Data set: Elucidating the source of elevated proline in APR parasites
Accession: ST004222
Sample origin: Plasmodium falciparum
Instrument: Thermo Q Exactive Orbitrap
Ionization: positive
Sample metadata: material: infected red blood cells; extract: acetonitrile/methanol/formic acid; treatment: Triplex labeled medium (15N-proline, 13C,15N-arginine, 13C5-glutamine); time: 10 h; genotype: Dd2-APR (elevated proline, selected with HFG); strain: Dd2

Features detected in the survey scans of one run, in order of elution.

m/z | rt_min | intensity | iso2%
265.180 | 1.73 | 2.4e5 | -
71.956 | 1.73 | 2.3e5 | -
72.068 | 1.73 | 2.2e5 | -
387.156 | 1.73 | 2.2e5 | -
197.154 | 1.73 | 1.8e5 | -
225.186 | 1.73 | 1.7e5 | -
306.155 | 1.73 | 1.7e5 | -
600.573 | 1.73 | 7.7e5 | -
178.087 | 1.73 | 6.7e5 | -
417.205 | 1.73 | 4.5e5 | -
281.175 | 1.73 | 3.8e5 | -
257.175 | 1.73 | 3.5e5 | -
496.245 | 1.73 | 3.1e5 | -
271.191 | 1.73 | 3.0e5 | -
179.144 | 1.73 | 2.4e5 | -
632.599 | 1.73 | 2.3e5 | -
323.186 | 1.73 | 1.8e5 | -
339.254 | 1.73 | 1.7e5 | -
618.584 | 1.74 | 7.4e5 | -
454.174 | 1.74 | 5.7e5 | -
279.114 | 1.74 | 5.4e5 | -
622.614 | 1.74 | 4.9e5 | -
657.257 | 1.74 | 3.2e5 | -
235.170 | 1.74 | 2.9e5 | -
233.154 | 1.74 | 2.2e5 | -
415.358 | 1.74 | 1.8e5 | -
295.191 | 1.74 | 1.8e5 | -
311.186 | 1.74 | 1.7e5 | -
195.139 | 1.74 | 5.2e5 | -
255.160 | 1.74 | 5.1e5 | -
283.191 | 1.74 | 4.1e5 | -
223.170 | 1.74 | 3.8e5 | -
251.201 | 1.74 | 3.1e5 | -
210.113 | 1.74 | 2.2e5 | -
640.565 | 1.74 | 1.9e5 | -
628.250 | 1.74 | 1.7e5 | -
592.568 | 1.75 | 7.2e5 | -
225.149 | 1.75 | 6.8e5 | -
213.149 | 1.75 | 3.6e5 | -
311.222 | 1.75 | 3.3e5 | -
594.584 | 1.75 | 3.2e5 | -
530.192 | 1.75 | 2.8e5 | -
576.573 | 1.75 | 2.4e5 | -
301.119 | 1.75 | 2.0e5 | -
253.217 | 1.75 | 1.8e5 | -
663.244 | 1.75 | 1.4e6 | -
574.557 | 1.75 | 7.6e5 | -
239.165 | 1.75 | 6.4e5 | -
251.165 | 1.75 | 3.3e5 | -
221.154 | 1.75 | 3.3e5 | -
71.250 | 1.75 | 2.6e5 | -
297.124 | 1.75 | 2.6e5 | -
291.196 | 1.75 | 2.5e5 | -
544.510 | 1.75 | 2.3e5 | -
183.139 | 1.75 | 2.1e5 | -
273.170 | 1.75 | 1.8e5 | -
279.196 | 1.75 | 1.7e5 | -
657.291 | 1.75 | 1.7e5 | -
614.551 | 1.75 | 1.7e5 | -
548.542 | 1.76 | 1.2e6 | -
262.254 | 1.76 | 6.9e5 | -
325.119 | 1.76 | 5.4e5 | -
552.536 | 1.76 | 5.1e5 | -
207.139 | 1.76 | 4.2e5 | -
588.534 | 1.76 | 4.0e5 | -
532.510 | 1.76 | 3.0e5 | -
267.160 | 1.76 | 2.5e5 | -
263.165 | 1.76 | 2.2e5 | -
510.227 | 1.76 | 2.1e5 | -
429.192 | 1.76 | 1.7e5 | -
375.156 | 1.76 | 5.3e5 | -
586.518 | 1.76 | 5.0e5 | -
215.128 | 1.76 | 5.0e5 | -
455.227 | 1.76 | 2.9e5 | -
368.390 | 1.76 | 2.7e5 | -
493.220 | 1.76 | 2.0e5 | -
666.641 | 1.76 | 2.0e5 | -
550.521 | 1.76 | 1.8e5 | -
516.479 | 1.76 | 1.8e5 | -
540.536 | 1.76 | 1.3e6 | -
534.526 | 1.76 | 6.3e5 | -
568.568 | 1.76 | 5.0e5 | -
184.986 | 1.76 | 5.0e5 | -
373.140 | 1.76 | 4.0e5 | -
421.369 | 1.76 | 3.3e5 | -
504.478 | 1.76 | 3.1e5 | -
111.021 | 1.76 | 2.9e5 | -
389.172 | 1.76 | 2.0e5 | -
141.984 | 1.76 | 1.9e5 | -
522.489 | 1.76 | 1.9e5 | -
113.096 | 1.76 | 1.8e5 | -
274.166 | 1.76 | 1.8e5 | -
558.487 | 1.77 | 1.0e6 | -
357.145 | 1.77 | 3.1e5 | -
186.981 | 1.77 | 2.8e5 | -
476.194 | 1.77 | 2.4e5 | -
182.986 | 1.77 | 1.8e5 | -
524.505 | 1.77 | 1.1e6 | -
493.482 | 1.77 | 6.9e5 | -
500.181 | 1.77 | 5.7e5 | -
546.488 | 1.77 | 4.8e5 | -
265.272 | 1.77 | 3.5e5 | -
263.128 | 1.77 | 3.4e5 | -
199.133 | 1.77 | 3.1e5 | -
236.238 | 1.77 | 2.9e5 | -
488.302 | 1.77 | 2.7e5 | -
127.039 | 1.77 | 2.6e5 | -
435.248 | 1.77 | 1.9e5 | -
164.079 | 1.77 | 1.7e5 | -
414.992 | 1.78 | 1.3e6 | -
460.270 | 1.78 | 1.3e6 | -
510.489 | 1.78 | 1.2e6 | -
415.426 | 1.78 | 8.0e5 | -
211.133 | 1.78 | 5.8e5 | -
277.108 | 1.78 | 3.6e5 | -
532.472 | 1.78 | 3.4e5 | -
111.044 | 1.78 | 3.2e5 | -
250.253 | 1.78 | 3.0e5 | -
458.255 | 1.78 | 2.7e5 | -
103.054 | 1.78 | 2.6e5 | -
416.121 | 1.78 | 2.3e5 | -
254.212 | 1.78 | 1.7e5 | -
147.066 | 1.78 | 9.5e5 | -
414.999 | 1.78 | 7.7e5 | -
129.055 | 1.78 | 6.3e5 | -
625.267 | 1.78 | 5.2e5 | -
117.070 | 1.78 | 3.9e5 | -
104.052 | 1.78 | 2.9e5 | -
160.023 | 1.78 | 2.3e5 | -
108.058 | 1.78 | 2.0e5 | -
432.474 | 1.78 | 1.9e5 | -
352.358 | 1.78 | 1.8e5 | -
512.505 | 1.78 | 1.8e5 | -
415.434 | 1.79 | 1.2e6 | -
103.801 | 1.79 | 1.1e6 | -
414.984 | 1.79 | 8.7e5 | -
279.123 | 1.79 | 4.1e5 | -
91.054 | 1.79 | 3.3e5 | -
490.463 | 1.79 | 2.1e5 | -
203.107 | 1.79 | 2.0e5 | -
432.001 | 1.79 | 1.7e5 | -
415.440 | 1.79 | 8.1e5 | -
239.128 | 1.79 | 4.4e5 | -
511.493 | 1.79 | 4.0e5 | -
228.069 | 1.79 | 1.9e5 | -
104.062 | 1.79 | 1.8e5 | -
370.296 | 1.80 | 2.5e5 | -
453.169 | 1.80 | 1.3e6 | -
275.259 | 1.80 | 3.5e5 | -
146.981 | 1.80 | 2.5e5 | -
459.251 | 1.80 | 2.4e5 | -
339.512 | 1.80 | 1.8e5 | -
74.096 | 1.80 | 1.8e5 | -
115.054 | 1.80 | 1.8e5 | -
227.128 | 1.80 | 6.7e5 | -
299.140 | 1.80 | 5.1e5 | -
387.395 | 1.80 | 2.8e5 | -
164.107 | 1.80 | 2.7e5 | -
300.143 | 1.80 | 1.9e5 | -
175.016 | 1.81 | 8.2e5 | -
84.584 | 1.81 | 7.3e5 | -
450.203 | 1.81 | 3.3e5 | -
522.225 | 1.81 | 3.0e5 | -
96.797 | 1.81 | 2.1e5 | -
275.068 | 1.81 | 1.9e5 | -
105.070 | 1.81 | 1.2e6 | -
404.221 | 1.81 | 6.7e5 | -
404.208 | 1.81 | 6.3e5 | -
341.362 | 1.81 | 4.8e5 | -
303.305 | 1.81 | 4.7e5 | -
356.280 | 1.81 | 3.5e5 | -
191.144 | 1.81 | 3.1e5 | -
173.133 | 1.81 | 3.0e5 | -
226.217 | 1.81 | 2.9e5 | -
240.233 | 1.81 | 2.6e5 | -
298.311 | 1.81 | 2.4e5 | -
324.327 | 1.81 | 2.1e5 | -
290.160 | 1.81 | 2.0e5 | -
263.238 | 1.81 | 1.8e5 | -
156.139 | 1.81 | 1.7e5 | -
500.181 | 1.82 | 4.8e5 | -
99.044 | 1.82 | 3.0e5 | -
673.662 | 1.82 | 2.6e5 | -
464.448 | 1.82 | 2.2e5 | -
339.507 | 1.82 | 2.1e5 | -
245.195 | 1.82 | 2.0e5 | -
84.835 | 1.82 | 1.7e5 | -
139.988 | 1.82 | 4.5e5 | -
197.118 | 1.82 | 4.5e5 | -
267.123 | 1.82 | 4.0e5 | -
121.065 | 1.82 | 3.0e5 | -
243.123 | 1.82 | 2.8e5 | -
159.031 | 1.82 | 2.4e5 | -
355.285 | 1.82 | 2.3e5 | -
170.097 | 1.82 | 2.0e5 | -
320.304 | 1.82 | 1.9e5 | -
334.311 | 1.83 | 1.2e6 | -
542.251 | 1.83 | 5.5e5 | -
241.144 | 1.83 | 4.6e5 | -
645.293 | 1.83 | 2.2e5 | -
448.188 | 1.83 | 1.8e5 | -
201.113 | 1.84 | 4.1e5 | -
179.107 | 1.84 | 4.0e5 | -
181.123 | 1.84 | 3.8e5 | -
270.280 | 1.84 | 2.2e5 | -
361.332 | 1.84 | 2.1e5 | -
381.313 | 1.84 | 1.8e5 | -
232.113 | 1.84 | 1.7e5 | -
593.599 | 1.85 | 7.3e5 | -
199.097 | 1.85 | 5.7e5 | -
347.316 | 1.85 | 4.1e5 | -
446.219 | 1.85 | 3.8e5 | -
376.320 | 1.85 | 2.7e5 | -
216.124 | 1.85 | 2.3e5 | -
267.113 | 1.85 | 2.2e5 | -
364.343 | 1.85 | 2.0e5 | -
327.135 | 1.85 | 1.9e5 | -
157.086 | 1.85 | 1.7e5 | -
429.192 | 1.85 | 8.4e5 | -
224.092 | 1.85 | 8.3e5 | -
595.257 | 1.85 | 5.2e5 | -
350.327 | 1.85 | 3.2e5 | -
225.113 | 1.85 | 3.0e5 | -
191.165 | 1.85 | 1.9e5 | -
695.270 | 1.85 | 1.8e5 | -
359.161 | 1.85 | 1.7e5 | -
284.295 | 1.85 | 9.7e5 | -
207.102 | 1.85 | 2.1e5 | -
587.550 | 1.86 | 6.8e5 | -
333.301 | 1.86 | 6.4e5 | -
453.189 | 1.86 | 4.2e5 | -
249.207 | 1.86 | 3.5e5 | -
212.201 | 1.86 | 3.4e5 | -
149.060 | 1.86 | 3.2e5 | -
202.108 | 1.86 | 3.0e5 | -
395.365 | 1.86 | 2.2e5 | -
255.123 | 1.86 | 2.1e5 | -
241.108 | 1.86 | 1.8e5 | -
184.097 | 1.86 | 1.7e5 | -
319.285 | 1.86 | 1.2e6 | -
312.327 | 1.86 | 7.3e5 | -
559.519 | 1.86 | 4.6e5 | -
336.312 | 1.86 | 4.3e5 | -
151.097 | 1.86 | 3.9e5 | -
287.140 | 1.86 | 2.9e5 | -
261.134 | 1.86 | 2.7e5 | -
256.264 | 1.87 | 6.7e5 | -
122.097 | 1.87 | 6.4e5 | -
414.322 | 1.87 | 5.8e5 | -
213.113 | 1.87 | 5.6e5 | -
195.123 | 1.87 | 5.4e5 | -
187.097 | 1.87 | 3.3e5 | -
551.552 | 1.87 | 3.0e5 | -
397.296 | 1.87 | 2.6e5 | -
394.354 | 1.87 | 5.5e5 | -
627.247 | 1.87 | 4.5e5 | -
343.166 | 1.87 | 3.9e5 | -
400.306 | 1.87 | 3.4e5 | -
371.125 | 1.87 | 3.4e5 | -
172.170 | 1.88 | 1.3e6 | -
631.278 | 1.88 | 9.6e5 | -
494.193 | 1.88 | 7.2e5 | -
377.327 | 1.88 | 5.7e5 | -
408.370 | 1.88 | 4.3e5 | -
164.107 | 1.88 | 3.7e5 | -
673.288 | 1.88 | 3.4e5 | -
253.144 | 1.88 | 3.4e5 | -
391.342 | 1.88 | 3.3e5 | -
599.252 | 1.88 | 3.2e5 | -
445.187 | 1.88 | 2.6e5 | -
689.283 | 1.88 | 2.3e5 | -
254.248 | 1.88 | 2.2e5 | -
200.201 | 1.88 | 2.2e5 | -
703.299 | 1.88 | 2.1e5 | -
347.244 | 1.88 | 1.8e5 | -
613.267 | 1.88 | 8.8e5 | -
166.087 | 1.88 | 7.7e5 | -
329.150 | 1.88 | 6.8e5 | -
581.241 | 1.88 | 5.0e5 | -
250.178 | 1.88 | 4.1e5 | -
267.160 | 1.88 | 3.9e5 | -
481.474 | 1.88 | 3.8e5 | -
403.176 | 1.88 | 3.6e5 | -
422.385 | 1.88 | 2.6e5 | -
163.112 | 1.88 | 2.4e5 | -
407.182 | 1.88 | 2.3e5 | -
496.209 | 1.88 | 2.3e5 | -
526.220 | 1.88 | 2.1e5 | -
464.219 | 1.88 | 2.0e5 | -
84.044 | 1.88 | 1.9e5 | -
375.156 | 1.89 | 1.3e6 | -
431.208 | 1.89 | 1.2e6 | -
163.133 | 1.89 | 1.1e6 | -
438.380 | 1.89 | 8.9e5 | -
167.107 | 1.89 | 8.2e5 | -
482.406 | 1.89 | 7.2e5 | -
452.396 | 1.89 | 7.1e5 | -
424.364 | 1.89 | 6.5e5 | -
310.238 | 1.89 | 6.5e5 | -
283.108 | 1.89 | 6.3e5 | -
283.145 | 1.89 | 6.3e5 | -
183.079 | 1.89 | 6.0e5 | -
458.349 | 1.89 | 6.0e5 | -
363.312 | 1.89 | 5.7e5 | -
419.353 | 1.89 | 5.6e5 | -
482.230 | 1.89 | 5.5e5 | -
208.170 | 1.89 | 5.5e5 | -
502.375 | 1.89 | 5.3e5 | -
347.161 | 1.89 | 5.0e5 | -
169.123 | 1.89 | 4.9e5 | -
645.293 | 1.89 | 4.5e5 | -
101.060 | 1.89 | 4.3e5 | -
700.574 | 1.89 | 4.0e5 | -
366.301 | 1.89 | 3.9e5 | -
368.317 | 1.89 | 3.7e5 | -
510.438 | 1.89 | 3.4e5 | -
98.060 | 1.89 | 2.9e5 | -
155.047 | 1.89 | 2.8e5 | -
431.341 | 1.89 | 2.8e5 | -
444.333 | 1.89 | 2.8e5 | -
266.212 | 1.89 | 2.7e5 | -
265.108 | 1.89 | 2.6e5 | -
177.092 | 1.89 | 2.5e5 | -
415.323 | 1.89 | 2.5e5 | -
205.123 | 1.89 | 2.4e5 | -
83.049 | 1.89 | 2.4e5 | -
177.128 | 1.89 | 2.3e5 | -
313.202 | 1.89 | 2.2e5 | -
282.243 | 1.89 | 2.2e5 | -
554.464 | 1.89 | 2.1e5 | -
313.322 | 1.89 | 2.1e5 | -
405.358 | 1.89 | 1.9e5 | -
184.170 | 1.89 | 1.7e5 | -
350.306 | 1.89 | 1.3e6 | -
95.086 | 1.89 | 1.2e6 | -
373.286 | 1.89 | 1.2e6 | -
133.102 | 1.89 | 1.1e6 | -
155.107 | 1.89 | 1.0e6 | -
361.140 | 1.89 | 8.0e5 | -
345.145 | 1.89 | 7.9e5 | -
137.097 | 1.89 | 7.7e5 | -
268.228 | 1.89 | 7.6e5 | -
298.275 | 1.89 | 6.7e5 | -
374.306 | 1.89 | 6.6e5 | -
496.422 | 1.89 | 6.5e5 | -
81.070 | 1.89 | 6.3e5 | -
239.201 | 1.89 | 6.0e5 | -
151.112 | 1.89 | 5.6e5 | -
119.049 | 1.89 | 5.1e5 | -
97.065 | 1.89 | 5.1e5 | -
97.101 | 1.89 | 5.1e5 | -
319.300 | 1.89 | 5.0e5 | -
468.391 | 1.89 | 4.8e5 | -
448.234 | 1.89 | 4.8e5 | -
149.097 | 1.89 | 4.6e5 | -
209.118 | 1.89 | 4.5e5 | -
251.165 | 1.89 | 4.5e5 | -
466.412 | 1.89 | 4.2e5 | -
399.327 | 1.89 | 4.2e5 | -
243.088 | 1.89 | 4.2e5 | -
285.124 | 1.89 | 4.1e5 | -
526.433 | 1.89 | 4.1e5 | -
380.338 | 1.89 | 4.0e5 | -
438.395 | 1.89 | 3.9e5 | -
221.191 | 1.89 | 3.9e5 | -
540.448 | 1.89 | 3.8e5 | -
546.402 | 1.89 | 3.6e5 | -
154.087 | 1.89 | 3.6e5 | -
370.332 | 1.89 | 3.6e5 | -
85.065 | 1.89 | 3.4e5 | -
391.151 | 1.89 | 3.3e5 | -
127.076 | 1.89 | 3.3e5 | -
251.201 | 1.89 | 3.2e5 | -
127.112 | 1.89 | 3.1e5 | -
682.562 | 1.89 | 3.1e5 | -
249.149 | 1.89 | 3.0e5 | -
203.180 | 1.89 | 3.0e5 | -
377.172 | 1.89 | 2.9e5 | -
233.154 | 1.89 | 2.7e5 | -
373.140 | 1.89 | 2.7e5 | -
356.353 | 1.89 | 2.6e5 | -
453.443 | 1.89 | 2.6e5 | -
377.046 | 1.89 | 2.5e5 | -
480.177 | 1.89 | 2.4e5 | -
251.128 | 1.89 | 2.4e5 | -
683.566 | 1.89 | 2.3e5 | -
231.123 | 1.89 | 2.2e5 | -
271.191 | 1.89 | 2.1e5 | -
238.217 | 1.89 | 2.1e5 | -
294.244 | 1.89 | 2.0e5 | -
171.102 | 1.89 | 1.9e5 | -
173.118 | 1.89 | 1.8e5 | -
240.087 | 1.89 | 1.7e5 | -
314.306 | 1.89 | 1.4e6 | -
367.337 | 1.89 | 1.4e6 | -
229.180 | 1.89 | 1.2e6 | -
209.154 | 1.89 | 1.0e6 | -
728.171 | 1.89 | 9.6e5 | -
383.332 | 1.89 | 8.0e5 | -
115.076 | 1.89 | 5.8e5 | -
